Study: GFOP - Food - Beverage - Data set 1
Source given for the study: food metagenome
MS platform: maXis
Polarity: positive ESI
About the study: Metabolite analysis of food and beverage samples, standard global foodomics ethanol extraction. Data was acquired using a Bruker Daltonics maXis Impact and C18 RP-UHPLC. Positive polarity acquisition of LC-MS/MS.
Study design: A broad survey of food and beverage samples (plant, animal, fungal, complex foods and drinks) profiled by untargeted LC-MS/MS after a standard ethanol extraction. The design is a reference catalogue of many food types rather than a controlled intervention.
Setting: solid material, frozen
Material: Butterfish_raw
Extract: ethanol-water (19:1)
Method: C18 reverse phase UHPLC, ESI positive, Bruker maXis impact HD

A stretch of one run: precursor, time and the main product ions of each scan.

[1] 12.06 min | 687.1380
Mass:
186.1265 380.2450 409.2676 417.2459 467.3124 467.8077 496.3318 682.4985 685.4366 687.1357
Abundance:
1 1 1 1 1 1 1 1 10 100

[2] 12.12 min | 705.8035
Mass:
394.2411 686.8046 687.1377 690.4591 705.8026
Abundance:
5 10 12 5 100

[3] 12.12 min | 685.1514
Mass:
409.2701 438.2811 615.4985 616.5002 617.5137 681.5472 682.5468 683.4414 683.5538
Abundance:
16 13 100 22 14 31 53 17 16

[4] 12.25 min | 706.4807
Mass:
409.2719 452.2912 539.3643 690.1318 690.4682 704.9633 706.4825
Abundance:
4 3 3 3 5 3 100

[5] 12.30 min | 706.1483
Mass:
186.1226 380.2407 690.1208 690.4865 706.1465
Abundance:
2 2 2 3 100

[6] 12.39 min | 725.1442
Mass:
685.4444 686.4350 706.1426 706.4749 706.8084 709.4835 725.1440
Abundance:
11 10 9 9 5 8 100

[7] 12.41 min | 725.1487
Mass:
452.2891 533.3387 685.4384 706.1455 706.4836 706.8210 709.4857 725.1479
Abundance:
5 4 9 4 12 4 3 100

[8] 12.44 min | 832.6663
Mass:
832.5411 832.6669
Abundance:
2 100

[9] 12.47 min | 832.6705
Mass:
831.0084 832.6654
Abundance:
1 100

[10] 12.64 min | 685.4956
Mass:
90.9783 617.4439 617.5148 618.5163 619.5234 682.5639 683.4405 683.5494
Abundance:
7 5 100 43 15 5 8 7

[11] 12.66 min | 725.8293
Mass:
438.2909 685.4396 725.8305
Abundance:
3 6 100

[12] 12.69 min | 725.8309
Mass:
525.3498 685.4345 725.8321
Abundance:
2 6 100
